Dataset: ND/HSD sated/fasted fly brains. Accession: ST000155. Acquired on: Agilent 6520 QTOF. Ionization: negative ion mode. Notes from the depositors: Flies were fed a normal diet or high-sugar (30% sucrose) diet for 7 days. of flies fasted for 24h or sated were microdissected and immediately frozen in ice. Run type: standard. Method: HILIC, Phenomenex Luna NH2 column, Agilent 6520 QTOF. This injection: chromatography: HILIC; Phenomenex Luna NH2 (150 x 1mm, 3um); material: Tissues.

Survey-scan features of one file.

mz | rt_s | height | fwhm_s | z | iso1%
301.986 | 1158 | 7.4e2 | 8 | - | -
378.961 | 1158 | 7.2e2 | 5 | - | -
423.959 | 1158 | 6.6e2 | 7 | - | -
351.011 | 1158 | 6.3e2 | 8 | - | -
571.039 | 1158 | 5.7e2 | 8 | - | -
227.204 | 1158 | 5.1e2 | 9 | - | -
77.044 | 1159 | 1.2e3 | 5 | - | -
122.037 | 1159 | 9.4e2 | 5 | - | -
713.145 | 1159 | 9.3e2 | 8 | - | -
173.078 | 1159 | 8.8e2 | 46 | - | -
230.979 | 1159 | 8.5e2 | 7 | - | -
117.019 | 1159 | 8.3e2 | 20 | - | -
587.021 | 1159 | 7.2e2 | 9 | - | -
1031.981 | 1159 | 6.6e2 | 88 | - | -
387.976 | 1160 | 1.1e3 | 19 | - | -
186.976 | 1160 | 8.7e2 | 5 | - | -
116.935 | 1160 | 7.0e2 | 12 | - | -
174.059 | 1160 | 7.0e2 | 8 | - | -
214.914 | 1160 | 6.9e2 | 6 | - | -
260.924 | 1160 | 6.8e2 | 9 | - | -
285.101 | 1160 | 5.7e2 | 9 | - | -
286.917 | 1160 | 5.6e2 | 10 | - | -
678.097 | 1161 | 1.3e3 | 11 | 1 | 32
259.925 | 1161 | 7.6e2 | 10 | - | -
208.073 | 1161 | 6.6e2 | 14 | - | -
374.005 | 1161 | 5.1e2 | 10 | - | -
268.976 | 1162 | 1.2e3 | 11 | - | -
129.021 | 1162 | 9.7e2 | 11 | - | -
390.049 | 1162 | 6.6e2 | 9 | - | -
391.045 | 1162 | 5.4e2 | 5 | - | -
408.976 | 1162 | 5.3e2 | 11 | - | -
103.006 | 1163 | 1.2e3 | 11 | - | -
406.979 | 1163 | 1.1e3 | 9 | - | -
137.937 | 1163 | 8.8e2 | 37 | - | -
348.559 | 1163 | 8.5e2 | 8 | - | -
309.994 | 1164 | 1.1e3 | 12 | - | -
332.893 | 1164 | 1.0e3 | 11 | - | -
664.118 | 1164 | 8.9e2 | 12 | - | -
311.906 | 1164 | 8.0e2 | 7 | - | -
138.937 | 1164 | 6.8e2 | 8 | - | -
434.974 | 1164 | 5.3e2 | 10 | - | -
134.919 | 1165 | 1.2e3 | 7 | - | -
214.917 | 1165 | 9.9e2 | 16 | - | -
390.964 | 1165 | 8.4e2 | 9 | - | -
438.960 | 1165 | 7.3e2 | 6 | - | -
680.110 | 1165 | 6.3e2 | 18 | - | -
275.887 | 1165 | 5.6e2 | 9 | - | -
290.874 | 1166 | 1.4e3 | 8 | - | -
350.898 | 1167 | 1.4e3 | 13 | - | -
356.889 | 1167 | 1.1e3 | 8 | - | -
434.868 | 1167 | 8.3e2 | 7 | - | -
118.943 | 1167 | 8.2e2 | 11 | - | -
223.042 | 1167 | 8.1e2 | 8 | - | -
210.918 | 1168 | 1.2e3 | 6 | - | -
311.901 | 1168 | 1.1e3 | 15 | - | -
238.982 | 1168 | 8.7e2 | 6 | - | -
490.803 | 1168 | 7.3e2 | 19 | 1 | 44
59.016 | 1168 | 7.0e2 | 33 | - | -
486.852 | 1168 | 6.7e2 | 9 | - | -
196.906 | 1169 | 1.3e3 | 19 | - | -
349.902 | 1169 | 1.2e3 | 7 | - | -
371.869 | 1169 | 1.2e3 | 14 | - | -
114.930 | 1169 | 9.1e2 | 65 | - | -
331.893 | 1169 | 8.1e2 | 10 | - | -
807.991 | 1169 | 5.0e2 | 23 | - | -
414.872 | 1170 | 9.6e2 | 21 | - | -
259.921 | 1170 | 6.4e2 | 14 | - | -
365.933 | 1171 | 1.1e3 | 7 | - | -
395.870 | 1171 | 1.1e3 | 15 | - | -
338.902 | 1171 | 9.3e2 | 26 | - | -
504.860 | 1171 | 9.1e2 | 11 | - | -
257.927 | 1171 | 7.4e2 | 21 | - | -
192.962 | 1171 | 7.0e2 | 6 | - | -
129.093 | 1171 | 5.1e2 | 12 | - | -
73.031 | 1172 | 8.6e2 | 12 | - | -
208.069 | 1172 | 8.1e2 | 23 | - | -
192.905 | 1173 | 1.3e3 | 23 | - | -
88.990 | 1173 | 1.1e3 | 6 | - | -
416.267 | 1173 | 5.8e2 | 14 | - | -
422.959 | 1173 | 5.8e2 | 15 | - | -
534.808 | 1174 | 1.3e3 | 12 | 1 | 41
270.882 | 1174 | 1.1e3 | 15 | - | -
155.062 | 1174 | 5.6e2 | 39 | - | -
176.046 | 1175 | 1.2e3 | 39 | - | -
404.940 | 1175 | 1.1e3 | 15 | - | -
283.264 | 1175 | 9.7e2 | 19 | - | -
473.846 | 1175 | 9.7e2 | 10 | - | -
260.025 | 1175 | 6.8e2 | 8 | - | -
306.073 | 1175 | 5.9e2 | 17 | - | -
456.830 | 1176 | 1.2e3 | 11 | - | -
116.930 | 1176 | 8.0e2 | 26 | - | -
386.939 | 1176 | 8.0e2 | 6 | - | -
543.073 | 1176 | 6.7e2 | 8 | - | -
212.962 | 1177 | 1.3e3 | 10 | - | -
152.932 | 1177 | 9.7e2 | 22 | - | -
437.087 | 1177 | 8.7e2 | 11 | - | -
161.011 | 1177 | 7.9e2 | 6 | - | -
384.830 | 1177 | 7.6e2 | 4 | - | -
389.830 | 1177 | 7.2e2 | 11 | - | -
456.097 | 1178 | 1.0e3 | 12 | - | -
